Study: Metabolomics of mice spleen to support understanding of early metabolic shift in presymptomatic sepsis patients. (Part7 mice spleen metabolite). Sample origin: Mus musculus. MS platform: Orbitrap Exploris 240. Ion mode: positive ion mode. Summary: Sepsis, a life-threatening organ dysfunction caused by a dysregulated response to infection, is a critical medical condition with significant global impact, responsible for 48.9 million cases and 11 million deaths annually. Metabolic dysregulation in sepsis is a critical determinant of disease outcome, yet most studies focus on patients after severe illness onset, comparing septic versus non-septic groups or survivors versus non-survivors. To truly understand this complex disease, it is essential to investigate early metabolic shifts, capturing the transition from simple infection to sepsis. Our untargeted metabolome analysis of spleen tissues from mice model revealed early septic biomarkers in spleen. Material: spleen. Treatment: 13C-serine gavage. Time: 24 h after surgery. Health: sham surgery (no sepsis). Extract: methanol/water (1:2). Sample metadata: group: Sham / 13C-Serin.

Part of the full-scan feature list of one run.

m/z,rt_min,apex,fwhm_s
627.201,1.05,1.7e5,3
284.172,1.05,1.5e5,3
116.071,1.07,2.6e5,4
133.097,1.07,2.6e5,3
247.038,1.07,2.1e5,2
112.087,1.07,2.0e5,3
130.086,1.08,1.7e6,5
169.095,1.08,1.1e6,3
258.899,1.08,1.0e6,2
298.187,1.08,8.3e5,3
84.081,1.08,3.2e5,5
127.039,1.08,1.8e5,4
185.069,1.09,1.1e6,3
276.871,1.09,4.2e5,2
283.019,1.09,3.4e5,3
156.042,1.09,3.1e5,3
120.966,1.09,2.9e5,3
84.911,1.09,2.1e5,3
224.028,1.09,2.0e5,3
320.975,1.09,1.9e5,3
225.016,1.09,1.8e5,4
298.993,1.10,6.4e5,3
179.982,1.10,4.8e5,2
203.053,1.11,1.5e6,2
293.136,1.11,1.2e6,2
303.214,1.11,1.2e6,2
243.026,1.11,7.1e5,3
261.156,1.11,6.0e5,3
204.134,1.11,5.1e5,3
234.145,1.11,4.2e5,4
109.028,1.11,3.4e5,3
261.037,1.11,3.4e5,5
98.984,1.11,1.8e5,6
129.102,1.11,1.5e5,7
213.098,1.12,1.4e6,2
88.039,1.12,1.3e6,2
161.128,1.12,1.2e6,3
198.097,1.12,1.2e6,3
170.092,1.12,1.0e6,2
309.166,1.12,3.7e5,2
171.017,1.12,3.1e5,2
275.171,1.13,1.2e6,4
108.011,1.13,9.1e5,3
163.978,1.13,5.5e5,3
148.004,1.13,4.4e5,3
74.024,1.13,4.4e5,3
376.051,1.13,3.5e5,2
304.956,1.13,2.8e5,3
429.971,1.13,2.3e5,2
197.952,1.13,2.3e5,3
127.021,1.13,2.1e5,3
309.088,1.13,2.0e5,3
95.060,1.13,1.8e5,3
83.060,1.13,1.4e5,4
222.029,1.14,1.4e6,3
113.000,1.14,1.3e6,3
262.140,1.14,1.2e6,3
117.959,1.14,1.2e6,3
86.096,1.14,1.2e6,3
185.071,1.14,6.9e5,3
125.000,1.14,5.9e5,3
196.968,1.14,5.1e5,3
193.082,1.14,2.9e5,3
363.007,1.14,2.1e5,3
216.063,1.15,8.2e5,3
206.055,1.15,5.8e5,3
283.998,1.15,3.7e5,3
262.176,1.15,2.7e5,3
198.053,1.15,1.6e5,3
172.992,1.15,1.6e5,12
110.027,1.15,1.4e5,3
248.160,1.17,1.2e6,5
220.093,1.17,7.7e5,3
272.089,1.17,5.4e5,3
189.980,1.17,3.0e5,3
203.066,1.17,1.7e5,3
198.043,1.17,1.7e5,3
225.098,1.17,1.6e5,5
84.044,1.18,8.4e5,2
262.151,1.18,5.3e5,3
163.071,1.18,3.5e5,3
170.058,1.18,1.6e5,3
250.122,1.19,5.9e5,3
257.124,1.19,3.8e5,4
101.071,1.19,3.3e5,3
177.087,1.20,1.7e6,3
74.060,1.20,1.6e6,3
102.055,1.20,1.1e6,3
106.050,1.20,5.5e5,3
358.185,1.20,3.3e5,3
159.076,1.20,3.3e5,3
132.066,1.20,1.6e5,3
219.990,1.20,1.4e5,2
116.071,1.21,1.2e6,3
158.092,1.21,1.1e6,3
176.116,1.21,9.6e5,3
247.058,1.21,5.4e5,3
157.108,1.21,4.6e5,3
221.077,1.21,4.5e5,4
76.076,1.21,2.7e5,3
204.098,1.21,2.3e5,3
102.091,1.21,1.6e5,3
157.170,1.22,1.6e6,3
84.044,1.22,1.5e6,3
280.092,1.22,1.3e6,3
198.124,1.22,8.6e5,3
149.064,1.22,7.7e5,3
247.985,1.22,5.3e5,3
124.087,1.22,4.9e5,2
284.135,1.22,3.9e5,3
349.033,1.22,3.8e5,3
153.092,1.22,3.2e5,3
191.066,1.22,2.5e5,3
106.086,1.22,1.7e5,3
358.035,1.22,1.6e5,3
229.974,1.22,1.4e5,3
198.097,1.23,9.4e5,5
332.193,1.23,4.1e5,3
262.176,1.23,2.3e5,3
280.995,1.23,2.1e5,4
262.151,1.24,1.5e6,3
117.959,1.24,1.3e6,7
207.098,1.24,9.7e5,3
234.108,1.24,6.2e5,3
104.071,1.24,5.8e5,3
160.097,1.25,3.3e5,3
203.053,1.27,1.7e6,5
161.128,1.27,7.6e5,3
144.102,1.27,4.8e5,3
249.072,1.27,3.8e5,3
122.027,1.27,3.4e5,3
232.140,1.28,1.5e6,3
219.027,1.28,7.1e5,5
180.087,1.28,6.8e5,6
289.162,1.28,2.5e5,3
163.060,1.28,2.2e5,6
244.093,1.28,2.1e5,3
85.028,1.29,3.7e5,5
205.082,1.29,3.7e5,3
145.050,1.29,3.5e5,5
127.039,1.29,2.3e5,4
285.119,1.29,1.3e5,4
159.076,1.30,3.2e5,7
176.103,1.30,3.2e5,2
166.053,1.30,3.1e5,3
249.037,1.30,2.4e5,5
217.082,1.30,2.0e5,3
189.087,1.30,1.9e5,5
233.063,1.31,4.3e5,5
210.097,1.31,4.1e5,4
228.108,1.31,2.4e5,3
241.130,1.31,2.3e5,3
244.166,1.31,2.2e5,3
146.081,1.31,2.0e5,3
173.042,1.32,7.3e5,3
168.087,1.32,3.7e5,3
204.098,1.32,3.3e5,3
186.087,1.32,2.7e5,3
262.103,1.32,2.7e5,5
187.071,1.32,2.3e5,3
204.087,1.33,1.4e6,3
198.089,1.33,9.7e5,3
186.076,1.33,6.2e5,3
244.079,1.33,5.4e5,3
260.053,1.33,3.7e5,3
222.097,1.33,2.8e5,3
168.066,1.33,2.5e5,3
126.055,1.33,2.3e5,3
150.076,1.33,1.9e5,3
133.050,1.33,1.8e5,3
208.653,1.33,1.5e5,3
177.087,1.34,1.2e6,3
113.000,1.34,1.1e6,2
187.037,1.34,1.0e6,3
147.076,1.34,6.8e5,3
69.045,1.34,3.6e5,5
235.092,1.34,3.1e5,3
138.055,1.34,2.9e5,3
201.087,1.34,2.5e5,3
90.055,1.36,1.1e6,2
370.074,1.36,2.2e5,3
264.119,1.36,1.5e5,3
87.044,1.37,1.7e6,3
170.092,1.37,1.6e6,3
86.060,1.37,8.8e5,3
276.167,1.37,6.4e5,3
110.071,1.37,2.5e5,4
115.037,1.37,2.3e5,3
69.034,1.37,2.2e5,2
117.959,1.38,1.6e6,13
290.146,1.38,2.8e5,3
118.943,1.38,1.9e5,18
119.959,1.38,1.6e5,38
69.137,1.39,7.8e5,3
275.135,1.39,7.6e5,3
172.166,1.39,5.1e5,3
89.964,1.39,5.1e5,9
191.102,1.39,3.6e5,3
111.148,1.39,3.5e5,3
173.092,1.39,2.2e5,3
